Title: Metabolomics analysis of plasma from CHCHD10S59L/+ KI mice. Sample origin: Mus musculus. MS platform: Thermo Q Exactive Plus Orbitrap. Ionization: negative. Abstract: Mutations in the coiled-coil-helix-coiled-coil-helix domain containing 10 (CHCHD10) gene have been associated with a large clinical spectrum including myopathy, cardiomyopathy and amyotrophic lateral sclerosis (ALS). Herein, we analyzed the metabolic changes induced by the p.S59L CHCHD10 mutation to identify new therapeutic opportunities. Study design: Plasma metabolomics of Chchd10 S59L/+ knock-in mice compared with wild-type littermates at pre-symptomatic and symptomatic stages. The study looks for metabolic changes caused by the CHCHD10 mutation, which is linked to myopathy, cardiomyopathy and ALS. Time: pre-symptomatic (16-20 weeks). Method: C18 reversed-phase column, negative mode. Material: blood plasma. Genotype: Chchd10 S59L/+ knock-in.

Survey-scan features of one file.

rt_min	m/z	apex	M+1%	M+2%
1.68	368.010	8.6e5	-	-
1.68	275.010	3.7e5	-	-
1.68	210.019	3.1e5	-	-
1.68	200.971	2.7e5	-	-
1.68	236.969	4.7e5	-	-
1.68	259.963	2.6e5	-	-
1.69	243.881	7.4e5	-	-
1.69	281.855	7.2e5	-	-
1.69	267.899	6.0e5	-	-
1.69	175.024	3.2e5	-	-
1.69	256.105	2.8e5	-	-
1.70	233.947	5.6e5	-	-
1.70	326.972	2.7e5	-	-
1.70	295.005	1.7e5	-	-
1.71	160.061	3.6e5	-	-
1.71	201.802	7.3e5	-	-
1.71	155.865	1.8e5	-	-
1.74	118.926	4.2e5	-	-
1.74	185.056	2.5e5	-	-
1.74	371.001	5.6e5	-	-
1.74	160.841	4.0e5	-	-
1.74	193.815	3.3e5	-	-
1.75	68.994	6.4e5	-	-
1.75	114.055	2.4e5	-	-
1.75	235.072	3.3e5	18	-
1.75	123.901	2.1e5	-	-
1.75	173.081	1.8e5	-	-
1.76	122.893	5.8e5	-	-
1.76	460.923	4.3e5	-	-
1.76	356.007	2.9e5	-	-
1.76	383.957	2.6e5	-	-
1.76	227.894	2.2e5	-	-
1.76	189.059	1.7e5	-	-
1.77	178.017	7.5e5	-	-
1.77	159.859	3.0e5	-	-
1.77	279.768	1.9e5	17	-
1.77	157.862	4.7e5	-	-
1.77	162.838	4.5e5	-	-
1.78	197.902	3.6e5	-	-
1.78	129.018	3.2e5	-	-
1.78	161.849	2.4e5	-	-
1.79	207.836	1.1e6	-	-
1.79	225.897	6.2e5	-	-
1.79	143.034	1.8e5	-	-
1.79	205.839	1.1e6	-	-
1.79	261.851	3.2e5	-	-
1.79	362.051	2.9e5	16	-
1.79	124.890	2.1e5	-	-
1.80	290.089	6.7e5	-	-
1.80	215.886	3.4e5	-	-
1.80	163.846	2.1e5	-	-
1.81	96.949	2.7e5	-	-
1.81	217.865	1.9e5	-	-
1.82	209.834	3.9e5	-	-
1.82	215.868	2.7e5	-	-
1.82	125.872	2.0e5	-	-
1.83	205.035	3.2e5	-	-
1.83	180.066	2.7e5	-	-
1.83	252.088	1.9e5	-	-
1.83	99.925	4.9e5	-	-
1.84	440.087	2.2e5	22	-
1.84	162.893	2.1e5	-	-
1.84	216.099	2.0e5	-	-
1.84	377.956	2.0e5	-	-
1.85	342.120	9.9e5	-	-
1.85	257.819	7.5e5	-	-
1.85	255.822	7.8e5	-	-
1.85	387.985	5.8e5	17	9
1.85	99.924	5.3e5	-	-
1.85	403.904	5.0e5	14	95
1.85	367.928	3.2e5	-	-
1.85	200.056	2.6e5	-	-
1.85	369.925	1.8e5	-	-
1.86	341.030	8.7e5	10	-
1.86	147.029	3.9e5	-	-
1.86	110.024	2.4e5	-	-
1.86	358.811	2.1e5	-	-
1.86	277.770	2.0e5	18	-
1.86	393.941	3.2e5	14	-
1.86	333.095	3.0e5	-	-
1.87	111.019	2.8e5	-	-
1.88	164.947	2.1e5	-	-
1.88	558.065	1.7e5	-	-
1.89	141.066	2.1e5	-	-
1.89	99.925	4.8e5	-	-
1.90	347.110	3.2e5	19	-
1.91	285.062	2.4e5	-	-
1.91	265.879	1.8e5	-	-
1.91	102.055	1.7e5	-	-
1.91	245.967	2.3e5	-	-
1.91	273.888	2.0e5	-	-
1.91	245.947	1.9e5	-	-
1.91	185.962	1.9e5	-	-
1.91	167.034	1.7e5	-	-
1.92	224.023	3.6e5	-	-
1.92	263.882	1.9e5	-	-
1.93	237.934	8.1e5	7	33
1.93	99.925	5.0e5	-	-
1.93	59.012	4.1e5	-	-
1.93	256.927	1.7e5	-	-
1.93	171.027	4.4e5	-	-
1.93	222.989	4.0e5	-	-
1.93	231.899	3.4e5	-	-
1.93	245.983	3.1e5	-	-
1.93	232.998	3.0e5	-	-
1.93	229.069	2.4e5	-	-
1.93	202.965	2.2e5	-	-
1.93	225.909	2.2e5	-	-
1.93	364.890	1.7e5	-	-
1.95	61.987	3.2e5	-	-
1.97	100.039	2.1e5	-	-
1.98	99.925	5.0e5	-	-
1.98	118.926	3.5e5	-	-
1.99	142.050	8.5e5	8	-
2.00	144.923	5.3e5	-	-
2.00	235.072	2.6e5	-	-
2.00	215.868	1.7e5	-	-
2.01	99.925	5.1e5	-	-
2.01	118.926	3.6e5	-	-
2.02	129.018	3.2e5	-	-
2.03	709.113	2.2e5	32	-
2.04	144.922	4.8e5	-	-
2.05	99.925	4.5e5	-	-
2.06	88.039	2.5e5	-	-
2.06	229.902	1.0e6	5	19
2.06	259.999	4.5e5	10	-
2.06	222.989	3.5e5	-	-
2.06	171.027	3.2e5	-	-
2.07	237.934	3.8e5	-	-
2.08	118.926	3.8e5	-	-
2.08	232.998	2.0e5	-	-
2.08	96.984	1.9e5	-	-
2.08	61.987	2.9e5	-	-
2.08	221.067	5.9e5	-	-
2.09	99.925	4.9e5	-	-
2.09	96.985	1.7e5	-	-
2.12	114.933	6.4e5	-	-
2.12	253.093	2.9e5	-	-
2.13	96.934	2.1e5	-	-
2.13	198.885	2.0e5	-	-
2.15	291.866	2.6e5	-	-
2.16	309.871	1.9e5	-	-
2.16	219.077	3.3e5	-	-
2.18	215.868	2.0e5	-	-
2.19	358.811	3.3e5	-	-
2.19	297.734	2.0e5	-	-
2.19	347.040	1.9e5	-	-
2.20	96.984	2.4e5	-	-
2.22	79.956	1.9e5	-	-
2.22	315.827	1.8e5	-	-
2.22	197.892	1.8e5	-	-
2.23	169.882	2.2e5	-	-
2.24	213.887	8.5e5	-	-
2.24	239.903	4.5e5	-	-
2.24	180.912	3.2e5	-	-
2.24	231.854	2.0e5	-	-
2.25	99.925	4.3e5	-	-
2.26	96.934	2.4e5	-	-
2.26	196.885	6.8e5	-	-
2.28	97.958	8.8e5	-	-
2.28	239.887	2.9e5	-	-
2.28	243.878	1.8e5	-	-
2.29	96.934	2.1e5	-	-
2.30	118.926	3.7e5	-	-
2.30	229.902	2.6e5	-	-
2.30	79.956	2.1e5	-	-
2.31	114.933	6.1e5	-	-
2.32	227.905	3.7e5	-	-
2.32	247.963	3.8e5	-	-
2.32	253.919	7.3e5	-	-
2.32	265.920	2.1e5	-	-
2.32	117.918	1.7e5	-	-
2.33	144.923	5.4e5	-	-
2.33	99.925	5.3e5	-	-
2.33	222.989	3.0e5	-	-
2.33	87.007	4.9e5	-	-
2.33	216.909	4.5e5	-	-
2.33	194.927	4.2e5	-	-
2.34	104.042	5.1e5	-	-
2.34	232.883	1.8e5	-	-
2.35	183.876	4.9e5	-	-
2.36	61.987	3.1e5	-	-
2.36	278.880	1.9e5	-	-
2.36	96.934	1.9e5	-	-
2.37	96.949	4.6e5	-	-
2.37	79.956	1.9e5	-	-
2.38	237.888	2.4e5	-	-
2.38	247.839	1.1e6	-	-
2.38	97.963	1.8e5	-	-
2.39	98.963	9.7e5	-	-
2.39	99.925	4.8e5	-	-
2.39	61.987	3.5e5	-	-
2.39	221.825	1.7e5	-	-
2.40	164.947	4.0e5	-	-
2.40	96.934	2.4e5	-	-
2.40	185.892	1.8e5	-	-
2.43	61.987	3.2e5	-	-
2.45	79.956	1.9e5	-	-
2.45	96.984	2.4e5	-	-
2.46	204.892	3.6e5	-	-
